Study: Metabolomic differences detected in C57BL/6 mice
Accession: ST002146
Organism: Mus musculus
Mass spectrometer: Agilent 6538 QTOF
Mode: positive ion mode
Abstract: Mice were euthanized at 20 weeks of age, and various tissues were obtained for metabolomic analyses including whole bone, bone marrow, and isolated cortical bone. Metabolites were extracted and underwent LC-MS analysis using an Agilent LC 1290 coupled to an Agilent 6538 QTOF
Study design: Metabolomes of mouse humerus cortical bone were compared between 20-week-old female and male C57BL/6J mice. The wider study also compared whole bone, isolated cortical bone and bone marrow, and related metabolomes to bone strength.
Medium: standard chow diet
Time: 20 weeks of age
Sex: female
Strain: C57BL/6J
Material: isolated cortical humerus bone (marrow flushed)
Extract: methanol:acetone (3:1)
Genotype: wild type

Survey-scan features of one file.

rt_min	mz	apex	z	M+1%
2.53	413.891	5.6e3	-	-
2.53	685.842	5.2e3	-	-
2.53	192.941	5.2e3	-	-
2.53	278.231	4.9e3	-	-
2.53	254.244	2.8e3	-	-
2.53	991.766	2.7e3	-	-
2.53	268.257	2.7e3	-	-
2.53	318.884	2.5e3	-	-
2.53	590.835	2.4e3	-	-
2.53	264.211	2.4e3	-	-
2.53	675.814	2.3e3	-	-
2.53	1161.730	1.9e3	-	-
2.53	539.836	1.9e3	-	-
2.53	1032.734	1.8e3	-	-
2.53	1049.723	1.7e3	-	-
2.53	1263.713	1.7e3	-	-
2.53	468.295	1.5e3	2	77
2.53	1168.703	1.2e3	-	-
2.55	396.904	6.1e3	-	-
2.55	821.808	5.2e3	-	-
2.55	345.902	4.8e3	-	-
2.55	328.917	4.5e3	-	-
2.55	838.804	4.2e3	-	-
2.55	184.089	4.1e3	-	-
2.55	974.778	3.7e3	-	-
2.55	923.782	3.2e3	-	-
2.55	490.306	2.9e3	2	62
2.55	607.820	2.8e3	-	-
2.55	1042.761	2.7e3	-	-
2.55	811.780	2.7e3	-	-
2.55	277.917	2.5e3	-	-
2.55	1127.738	2.5e3	-	-
2.55	127.122	2.4e3	-	-
2.55	1178.734	2.3e3	-	-
2.55	386.873	2.3e3	-	-
2.55	1314.703	1.9e3	-	-
2.55	506.877	1.8e3	-	-
2.55	115.097	1.8e3	-	-
2.55	399.305	1.6e3	-	-
2.55	876.985	1.5e3	-	-
